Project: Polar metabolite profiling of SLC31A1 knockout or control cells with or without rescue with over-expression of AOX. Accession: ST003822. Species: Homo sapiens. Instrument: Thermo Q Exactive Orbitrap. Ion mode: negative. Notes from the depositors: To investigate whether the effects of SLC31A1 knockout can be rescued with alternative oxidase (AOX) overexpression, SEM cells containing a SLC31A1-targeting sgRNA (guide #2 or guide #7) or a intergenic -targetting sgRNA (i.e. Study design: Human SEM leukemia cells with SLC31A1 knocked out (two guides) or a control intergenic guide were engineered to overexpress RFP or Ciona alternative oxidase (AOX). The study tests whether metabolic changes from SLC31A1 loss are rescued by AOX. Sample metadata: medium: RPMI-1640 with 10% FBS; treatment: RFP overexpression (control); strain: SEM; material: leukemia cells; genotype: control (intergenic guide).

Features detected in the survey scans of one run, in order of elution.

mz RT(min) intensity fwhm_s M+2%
167.988 6.04 3.8e5 27 -
185.965 6.04 3.2e5 12 -
395.182 6.06 7.2e5 4 -
258.019 6.06 4.4e5 13 -
399.960 6.07 4.3e5 6 -
306.843 6.07 3.3e5 21 -
273.999 6.09 1.7e5 4 -
306.967 6.09 7.0e5 7 -
76.748 6.09 2.6e5 6 -
306.957 6.11 5.3e5 16 -
429.936 6.11 3.3e5 15 -
379.978 6.12 3.2e5 4 -
154.058 6.14 4.7e5 10 -
179.996 6.14 3.8e5 12 -
174.002 6.14 3.1e5 6 -
87.996 6.17 7.8e5 15 -
71.014 6.17 4.5e5 21 -
335.017 6.17 3.0e5 30 -
277.009 6.17 2.9e5 15 -
618.959 6.17 2.5e5 10 -
409.045 6.17 2.0e5 6 -
83.014 6.19 4.2e5 16 -
225.997 6.22 4.8e5 19 -
395.758 6.22 2.7e5 6 -
625.953 6.24 4.0e5 24 -
182.010 6.24 3.5e5 10 -
399.962 6.24 3.2e5 6 -
261.227 6.26 1.6e5 13 -
379.979 6.27 3.0e5 6 -
151.994 6.27 2.5e5 12 -
153.992 6.29 1.5e6 28 -
152.985 6.29 7.7e5 19 -
168.984 6.29 7.2e5 22 -
153.989 6.29 6.8e5 9 -
258.095 6.32 7.1e5 8 -
108.003 6.32 6.7e5 7 -
795.942 6.32 4.3e5 6 -
270.042 6.32 2.2e5 9 -
310.977 6.32 2.1e5 7 -
307.134 6.32 1.8e5 9 -
307.003 6.34 7.3e5 6 -
154.995 6.34 5.5e5 7 -
94.996 6.34 5.4e5 10 -
88.004 6.34 3.5e5 9 -
123.986 6.34 3.5e5 16 -
182.995 6.34 3.0e5 9 -
258.004 6.36 9.4e5 28 -
256.974 6.37 9.1e5 3 -
87.997 6.37 8.3e5 7 -
277.996 6.37 7.7e5 7 -
352.981 6.37 2.7e5 7 -
153.946 6.37 2.7e5 16 -
307.128 6.37 2.4e5 9 -
395.050 6.39 9.4e5 23 -
307.015 6.39 4.0e5 16 -
306.843 6.39 2.8e5 10 -
394.758 6.39 1.5e6 9 -
395.995 6.39 7.5e5 27 -
150.002 6.39 5.1e5 9 -
108.004 6.39 4.7e5 7 -
379.979 6.39 3.7e5 4 -
197.977 6.39 3.4e5 6 -
395.942 6.42 8.2e5 23 -
164.018 6.42 5.3e5 6 -
594.979 6.42 3.5e5 9 -
154.963 6.44 1.2e6 17 -
152.985 6.44 8.1e5 9 -
395.188 6.44 6.7e5 5 -
154.996 6.44 6.5e5 7 -
305.970 6.44 6.3e5 9 -
162.002 6.44 5.5e5 28 -
214.995 6.44 4.3e5 7 -
88.107 6.44 3.8e5 6 -
368.011 6.44 3.5e5 7 -
306.967 6.47 9.5e5 16 -
307.004 6.47 7.0e5 9 -
157.124 6.47 3.8e5 18 -
257.869 6.47 3.4e5 12 -
394.881 6.49 7.9e5 18 -
135.986 6.49 1.1e6 10 -
230.982 6.49 7.3e5 15 -
156.001 6.49 4.7e5 21 -
153.989 6.49 4.6e5 18 -
154.047 6.49 2.5e5 21 -
152.985 6.52 7.9e5 17 -
167.988 6.52 5.0e5 9 -
395.182 6.54 9.1e5 8 -
108.003 6.54 3.7e5 6 -
134.007 6.54 3.4e5 8 -
274.000 6.54 2.7e5 8 -
182.995 6.54 2.0e5 8 -
395.066 6.56 4.1e5 9 -
275.973 6.57 3.7e5 17 -
379.978 6.57 2.7e5 32 -
307.127 6.57 2.5e5 7 -
366.987 6.57 2.5e5 3 -
338.958 6.57 1.9e5 3 -
137.036 6.57 1.7e5 6 -
416.947 6.59 7.9e5 18 -
307.015 6.59 5.4e5 12 -
